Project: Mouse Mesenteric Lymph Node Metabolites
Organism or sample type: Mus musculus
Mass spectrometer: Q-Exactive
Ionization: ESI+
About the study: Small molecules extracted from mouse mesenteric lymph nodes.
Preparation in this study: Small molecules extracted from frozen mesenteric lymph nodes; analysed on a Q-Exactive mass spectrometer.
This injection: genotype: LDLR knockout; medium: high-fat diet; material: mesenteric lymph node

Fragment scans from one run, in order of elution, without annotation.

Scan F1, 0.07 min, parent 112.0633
W ≤ 5 %: m/z 98.0073,88.9524,88.0043
M 5–20 %: m/z 108.9584,89.0021,71.9406,70.9421
S 20–50 %: m/z 90.9477
VS > 50 %: m/z 72.9374

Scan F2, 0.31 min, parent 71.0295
M 5–20 %: m/z 67.5102,60.5204,60.0219,58.9983
S 20–50 %: m/z 68.5267,57.0578
VS > 50 %: m/z 71.0294,59.5216,56.9653,55.0548

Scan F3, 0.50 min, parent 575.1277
M 5–20 %: m/z 309.0470,308.0465,175.0018,136.0636
VS > 50 %: m/z 307.0434

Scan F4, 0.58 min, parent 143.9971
W ≤ 5 %: m/z 130.9822,56.9654
M 5–20 %: m/z 121.9664,120.9811,120.0239,116.9724,102.9704,97.0078
VS > 50 %: m/z 122.0195,84.9599

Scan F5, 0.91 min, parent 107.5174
W ≤ 5 %: m/z 85.0078,79.0551
M 5–20 %: m/z 95.0117,88.0052,77.0020,67.9352,67.0552,56.9657
S 20–50 %: m/z 97.0090
VS > 50 %: m/z 86.0065

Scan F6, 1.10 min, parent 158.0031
M 5–20 %: m/z 153.9561,131.9746
S 20–50 %: m/z 146.9616,135.9457,128.9510,113.9639,106.9921,97.0077,55.9349
VS > 50 %: m/z 125.0028

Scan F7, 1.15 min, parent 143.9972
M 5–20 %: m/z 121.9664,120.9810,120.0239,116.9723,102.9704,97.0077
VS > 50 %: m/z 122.0195,84.9599

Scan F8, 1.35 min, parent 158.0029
M 5–20 %: m/z 153.9559,135.9456,131.9745
S 20–50 %: m/z 146.9615,128.9509,113.9638,106.9920,97.0077,55.9349
VS > 50 %: m/z 125.0027

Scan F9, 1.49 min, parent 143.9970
W ≤ 5 %: m/z 116.9722
M 5–20 %: m/z 121.9663,120.9809,120.0235,102.9703,97.0076
VS > 50 %: m/z 122.0194,84.9598

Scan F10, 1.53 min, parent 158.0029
M 5–20 %: m/z 153.9560,135.9456,131.9745
S 20–50 %: m/z 146.9615,128.9509,113.9638,106.9920,97.0076,55.9349
VS > 50 %: m/z 125.0027

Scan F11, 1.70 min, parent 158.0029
M 5–20 %: m/z 153.9560,135.9456,131.9744,113.9638
S 20–50 %: m/z 146.9615,128.9509,106.9920,97.0076,55.9349
VS > 50 %: m/z 125.0027

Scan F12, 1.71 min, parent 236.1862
M 5–20 %: m/z 231.9366,203.9417,179.1094,177.0567,169.9346,90.9773
S 20–50 %: m/z 201.9233,183.9150,55.9353
VS > 50 %: m/z 213.9229

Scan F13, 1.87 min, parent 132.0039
M 5–20 %: m/z 113.9638,98.0073,90.9477,89.0020,88.0043,86.0965
S 20–50 %: m/z 99.0032,97.0097,72.9374
VS > 50 %: m/z 122.0194

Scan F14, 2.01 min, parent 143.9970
W ≤ 5 %: m/z 116.9721,79.0180,62.9294
M 5–20 %: m/z 120.9810,120.0238,102.9703,97.0076
S 20–50 %: m/z 121.9663
VS > 50 %: m/z 122.0194,84.9598

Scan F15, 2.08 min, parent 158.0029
M 5–20 %: m/z 153.9559,135.9456,131.9744,113.9638
S 20–50 %: m/z 146.9614,128.9509,106.9920,97.0076,55.9349
VS > 50 %: m/z 125.0027

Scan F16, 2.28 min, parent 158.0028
M 5–20 %: m/z 153.9560,135.9456,125.9612,113.9638
S 20–50 %: m/z 146.9615,128.9509,106.9920,97.0076,55.9349
VS > 50 %: m/z 125.0027

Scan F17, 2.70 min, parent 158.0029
M 5–20 %: m/z 153.9559,135.9456,131.9744,113.9637
S 20–50 %: m/z 146.9615,128.9509,106.9920,97.0076,55.9349
VS > 50 %: m/z 125.0027

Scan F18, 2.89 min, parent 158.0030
M 5–20 %: m/z 153.9559,135.9456,125.9612,113.9638
S 20–50 %: m/z 146.9615,128.9509,106.9920,97.0077,55.9349
VS > 50 %: m/z 125.0027

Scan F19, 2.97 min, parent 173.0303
M 5–20 %: m/z 149.9426,148.9790,132.0039,99.0033,90.9042
VS > 50 %: m/z 150.0144,122.0195

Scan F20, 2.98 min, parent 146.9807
M 5–20 %: m/z 142.0273,122.0206,105.9551,105.0348,88.9536,84.0445,64.9277,56.9657
S 20–50 %: m/z 124.0152
VS > 50 %: m/z 123.9647

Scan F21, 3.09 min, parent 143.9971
W ≤ 5 %: m/z 120.0238,103.9556,79.0181
M 5–20 %: m/z 120.9811,102.9704,97.0077,62.9295
VS > 50 %: m/z 122.0195,121.9664,84.9599

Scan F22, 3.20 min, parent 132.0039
M 5–20 %: m/z 113.9639,98.0074,89.0020,88.0230,86.0965,72.9375
S 20–50 %: m/z 99.0033,97.0093,88.0043
VS > 50 %: m/z 122.0195

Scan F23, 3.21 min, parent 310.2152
W ≤ 5 %: m/z 123.0816,119.0868
M 5–20 %: m/z 288.9324,251.1845,59.0499
S 20–50 %: m/z 250.1780
VS > 50 %: m/z 101.0598

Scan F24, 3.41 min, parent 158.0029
M 5–20 %: m/z 153.9559,135.9457,131.9744,113.9639
S 20–50 %: m/z 146.9615,128.9509,106.9920,97.0076,55.9349
VS > 50 %: m/z 125.0027

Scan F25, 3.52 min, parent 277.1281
W ≤ 5 %: m/z 157.0155
M 5–20 %: m/z 213.9262,158.0555,149.0236,129.0199,105.0192
S 20–50 %: m/z 133.0516
VS > 50 %: m/z 157.0496

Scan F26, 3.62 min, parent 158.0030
M 5–20 %: m/z 153.9581,135.9457,131.9744,125.9613
S 20–50 %: m/z 146.9615,128.9510,106.9920,97.0077,55.9349
VS > 50 %: m/z 125.0027

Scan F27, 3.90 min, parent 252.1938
M 5–20 %: m/z 243.0563,197.1200,182.8126,123.0815,95.0866,89.0606,81.0711,67.0552,57.0707
VS > 50 %: m/z 252.1976

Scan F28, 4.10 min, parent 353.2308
W ≤ 5 %: m/z 335.2246,285.2949,215.2099,153.0606,85.1114
M 5–20 %: m/z 308.9045,123.0818
VS > 50 %: m/z 353.2299

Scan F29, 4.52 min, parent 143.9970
W ≤ 5 %: m/z 97.0077
M 5–20 %: m/z 120.9809,103.9555,102.9704,88.0232,79.0181,62.9295
S 20–50 %: m/z 84.9598
VS > 50 %: m/z 122.0194,121.9663

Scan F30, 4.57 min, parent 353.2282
W ≤ 5 %: m/z 339.1027,325.7946,121.1023,97.8767
M 5–20 %: m/z 308.9047
VS > 50 %: m/z 353.2301

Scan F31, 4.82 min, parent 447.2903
W ≤ 5 %: m/z 279.1256,184.0483,134.0699,95.0864
M 5–20 %: m/z 297.1357
S 20–50 %: m/z 98.9842
VS > 50 %: m/z 183.0420,155.0106,133.0650

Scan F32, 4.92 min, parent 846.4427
W ≤ 5 %: m/z 416.2150,281.1377,107.0856,69.0338
M 5–20 %: m/z 415.2115,120.0889
S 20–50 %: m/z 135.0806
VS > 50 %: m/z 119.0857

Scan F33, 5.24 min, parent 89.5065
W ≤ 5 %: m/z 86.0063,77.9988
M 5–20 %: m/z 74.9978,57.9352,56.9652,55.9348
S 20–50 %: m/z 88.0042,72.9373
VS > 50 %: m/z 87.0041

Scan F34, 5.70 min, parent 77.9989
M 5–20 %: m/z 72.9375,63.9982,55.0183,53.0027
VS > 50 %: m/z 52.0187

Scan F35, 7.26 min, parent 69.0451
W ≤ 5 %: m/z 55.0421
VS > 50 %: m/z 69.0451

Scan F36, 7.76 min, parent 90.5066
W ≤ 5 %: m/z 86.9412,74.9376
M 5–20 %: m/z 87.0041,84.9458,72.9373,59.9306,57.9352
S 20–50 %: m/z 89.0019
VS > 50 %: m/z 88.0042

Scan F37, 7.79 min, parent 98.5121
W ≤ 5 %: m/z 90.9485,89.0027,74.9384,56.9656
M 5–20 %: m/z 96.0093,72.9374,57.9353
VS > 50 %: m/z 97.0096,88.0043,87.0041

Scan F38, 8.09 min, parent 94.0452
M 5–20 %: m/z 72.0281,67.0550,53.9399
S 20–50 %: m/z 80.0345
VS > 50 %: m/z 71.0294

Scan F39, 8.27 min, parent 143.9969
M 5–20 %: m/z 120.9810,120.0238,118.9677,116.9721,102.9703,97.0077,62.9295
VS > 50 %: m/z 122.0194,121.9663,84.9598

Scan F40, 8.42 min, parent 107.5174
W ≤ 5 %: m/z 77.0019,72.9380
M 5–20 %: m/z 97.0093,95.0117,88.0043,85.0068
S 20–50 %: m/z 67.9352
VS > 50 %: m/z 86.0065

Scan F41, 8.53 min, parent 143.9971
M 5–20 %: m/z 120.9809,120.0236,118.9675,113.9636,97.0076
S 20–50 %: m/z 121.9663,116.9720,102.9703
VS > 50 %: m/z 122.0193,84.9598

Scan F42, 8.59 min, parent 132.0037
M 5–20 %: m/z 125.9612,108.9584,97.0096,89.0020,88.0044
S 20–50 %: m/z 113.9638,99.0033,90.9477
VS > 50 %: m/z 122.0194,72.9374

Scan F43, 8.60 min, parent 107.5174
W ≤ 5 %: m/z 90.9486,85.0076,72.9381,67.0551
M 5–20 %: m/z 95.0116,88.0043,77.0011
S 20–50 %: m/z 97.0094,67.9352
VS > 50 %: m/z 86.0064

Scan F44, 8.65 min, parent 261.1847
M 5–20 %: m/z 237.9096,237.8852,205.1248,177.1293,149.0252,136.0634,116.0539,84.9604
S 20–50 %: m/z 57.0708
VS > 50 %: m/z 261.1848

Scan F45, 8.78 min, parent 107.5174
W ≤ 5 %: m/z 77.0013,72.9379
M 5–20 %: m/z 97.0093,88.0043,85.0069,67.9352
S 20–50 %: m/z 95.0116
VS > 50 %: m/z 86.0065

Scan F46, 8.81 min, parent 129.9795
M 5–20 %: m/z 125.9613,108.9584,88.0043,71.9296
S 20–50 %: m/z 99.0033,97.0089,90.9477
VS > 50 %: m/z 122.0194,113.9639,72.9374
